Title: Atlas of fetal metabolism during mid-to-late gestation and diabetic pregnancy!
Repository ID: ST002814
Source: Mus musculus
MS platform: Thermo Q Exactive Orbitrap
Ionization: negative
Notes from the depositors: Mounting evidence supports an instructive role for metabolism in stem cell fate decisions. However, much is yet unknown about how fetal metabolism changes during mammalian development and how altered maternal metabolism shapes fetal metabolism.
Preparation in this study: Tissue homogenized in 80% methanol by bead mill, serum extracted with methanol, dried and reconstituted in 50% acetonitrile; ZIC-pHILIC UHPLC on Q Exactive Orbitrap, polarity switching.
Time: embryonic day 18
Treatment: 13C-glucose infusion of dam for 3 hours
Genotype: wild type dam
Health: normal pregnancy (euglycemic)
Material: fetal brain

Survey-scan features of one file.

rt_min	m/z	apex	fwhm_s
17.99	146.964	2.4e4	17
17.99	318.887	2.3e4	10
17.99	417.973	2.2e4	27
17.99	304.900	2.2e4	20
17.99	258.908	2.1e4	17
17.99	338.883	2.1e4	21
17.99	524.828	2.0e4	17
17.99	388.863	1.8e4	14
17.99	330.895	1.8e4	17
17.99	386.860	1.7e4	14
17.99	295.921	1.4e4	41
17.99	406.879	1.2e4	21
18.05	303.901	8.6e4	20
18.05	372.891	8.5e4	24
18.05	336.887	7.6e4	20
18.05	291.894	6.9e4	20
18.05	332.899	6.4e4	37
18.05	250.919	6.4e4	24
18.05	344.875	6.3e4	24
18.05	438.863	5.9e4	27
18.05	182.991	4.2e4	68
18.05	283.905	2.9e4	17
18.05	436.842	2.6e4	24
18.05	500.811	2.5e4	27
18.05	371.868	2.4e4	14
18.05	363.881	2.4e4	13
18.05	483.944	1.8e4	21
18.05	412.884	1.8e4	17
18.05	589.908	1.8e4	14
18.05	398.870	1.5e4	17
18.05	184.989	1.4e4	55
18.05	379.872	1.4e4	21
18.05	138.981	1.0e4	211
18.10	356.883	7.9e4	20
18.10	409.865	7.5e4	27
18.10	389.868	6.8e4	20
18.10	364.871	5.9e4	24
18.10	397.857	5.7e4	20
18.10	143.914	5.7e4	24
18.10	450.839	5.3e4	27
18.10	366.883	5.3e4	30
18.10	333.897	5.0e4	24
18.10	311.889	4.8e4	24
18.10	182.937	4.6e4	31
18.10	417.853	4.6e4	24
18.10	523.817	4.4e4	31
18.10	478.855	4.4e4	24
18.10	373.883	3.5e4	24
18.10	503.820	3.4e4	31
18.10	556.802	3.3e4	31
18.10	470.834	3.0e4	31
18.10	100.979	3.0e4	48
18.10	346.886	2.7e4	20
18.10	292.910	2.4e4	17
18.10	629.779	2.3e4	24
18.10	210.079	2.0e4	30
18.10	670.752	2.0e4	14
18.10	463.347	1.4e4	14
18.10	109.039	1.3e4	38
18.10	406.868	1.2e4	17
18.16	495.832	6.9e4	24
18.16	515.828	6.3e4	20
18.16	462.847	5.7e4	20
18.16	419.864	5.5e4	27
18.16	505.831	5.3e4	27
18.16	452.850	4.8e4	24
18.16	568.810	4.6e4	20
18.16	399.868	4.4e4	24
18.16	538.817	4.4e4	27
18.16	609.785	4.1e4	30
18.16	386.879	3.9e4	27
18.16	644.781	3.4e4	20
18.16	621.791	3.3e4	17
18.16	576.798	3.0e4	20
18.16	472.847	2.9e4	27
18.16	735.747	2.7e4	14
18.16	715.749	2.7e4	30
18.16	674.772	2.7e4	20
18.16	788.732	2.6e4	24
18.16	295.404	2.4e4	30
18.16	396.859	2.2e4	14
18.16	661.772	2.1e4	17
18.16	682.765	2.1e4	17
18.16	496.334	1.6e4	20
18.21	654.783	1.4e5	24
18.21	401.367	9.5e4	27
18.21	348.386	8.7e4	27
18.21	453.847	8.5e4	27
18.21	760.747	6.1e4	20
18.21	548.813	5.4e4	24
18.21	652.787	4.8e4	27
18.21	485.836	4.5e4	24
18.21	558.813	4.4e4	27
18.21	591.799	3.6e4	24
18.21	101.979	3.4e4	44
18.21	611.796	3.3e4	27
18.21	555.805	2.6e4	24
18.21	782.071	2.6e4	17
18.21	664.777	2.6e4	20
18.21	633.290	2.4e4	21
18.21	516.329	1.9e4	20
18.21	221.181	1.7e4	34
18.21	171.076	1.7e4	414
18.21	172.096	1.4e4	55
18.27	546.822	1.9e5	30
18.27	771.739	1.6e5	24
18.27	738.752	1.6e5	24
18.27	791.735	1.1e5	24
18.27	100.995	1.1e5	17
18.27	908.702	8.3e4	24
18.27	100.972	8.2e4	17
18.27	526.825	8.1e4	27
18.27	844.718	8.0e4	20
18.27	707.765	7.4e4	24
18.27	754.078	7.3e4	17
18.27	683.435	6.3e4	20
18.27	767.410	5.9e4	17
18.27	749.757	5.6e4	21
18.27	101.010	5.6e4	34
18.27	696.772	5.3e4	24
18.27	983.666	5.1e4	17
18.27	813.728	5.1e4	20
18.27	838.052	4.9e4	17
18.27	122.961	4.3e4	20
18.27	686.272	4.3e4	17
18.27	590.812	4.2e4	24
18.27	356.902	4.1e4	34
18.27	855.720	4.1e4	17
18.27	643.793	4.0e4	20
18.27	580.309	3.5e4	17
18.27	758.747	3.5e4	24
18.27	711.429	3.3e4	17
18.27	439.860	3.3e4	20
18.27	873.374	2.9e4	17
18.27	772.240	2.8e4	14
18.27	825.223	2.7e4	20
18.27	683.766	2.4e4	24
18.27	100.989	2.3e4	24
18.27	236.172	2.1e4	75
18.27	727.751	1.5e4	20
18.33	632.788	1.6e5	24
18.33	484.848	1.3e5	31
18.33	134.984	1.3e5	75
18.33	802.736	9.3e4	24
18.33	314.898	8.7e4	34
18.33	877.703	8.5e4	17
18.33	897.700	7.7e4	20
18.33	368.382	7.5e4	27
18.33	601.800	7.3e4	27
18.33	100.980	6.8e4	17
18.33	237.931	6.7e4	27
18.33	122.980	6.0e4	31
18.33	160.963	5.5e4	34
18.33	789.400	5.4e4	20
18.33	124.000	5.3e4	28
18.33	950.682	4.7e4	17
18.33	246.941	4.7e4	27
18.33	719.258	4.7e4	20
18.33	866.711	4.6e4	20
18.33	82.973	4.6e4	48
18.33	122.960	4.4e4	24
18.33	732.088	4.3e4	17
18.33	122.969	4.3e4	28
18.33	666.277	4.1e4	20
18.33	343.895	3.9e4	34
18.33	165.972	3.6e4	24
18.33	860.042	3.3e4	17
18.33	780.757	3.0e4	14
18.33	972.674	2.6e4	14
18.33	817.393	2.5e4	17
18.33	188.965	2.5e4	21
18.33	716.783	2.5e4	17
18.33	134.971	2.3e4	333
18.33	166.948	2.3e4	17
18.33	800.722	2.2e4	17
18.33	293.918	2.2e4	31
18.33	91.637	2.1e4	14
18.33	769.766	2.1e4	14
18.33	767.742	2.0e4	17
18.33	184.986	2.0e4	38
18.33	144.993	1.6e4	28
18.33	158.080	1.4e4	525
18.39	145.982	2.0e5	28
18.39	100.000	1.4e5	31
18.39	277.923	1.2e5	34
18.39	378.884	9.0e4	34
18.39	268.923	8.4e4	38
18.39	182.954	6.6e4	220
18.39	613.294	5.1e4	20
18.39	178.974	4.6e4	86
18.39	852.710	4.3e4	14
18.39	560.313	4.2e4	24
18.39	143.031	3.5e4	38
18.39	440.884	3.2e4	34
18.39	794.724	3.1e4	17
18.39	164.976	3.0e4	20
18.39	81.989	2.8e4	41
18.39	84.989	2.7e4	38
18.39	169.085	2.3e4	44
18.39	164.962	2.3e4	21
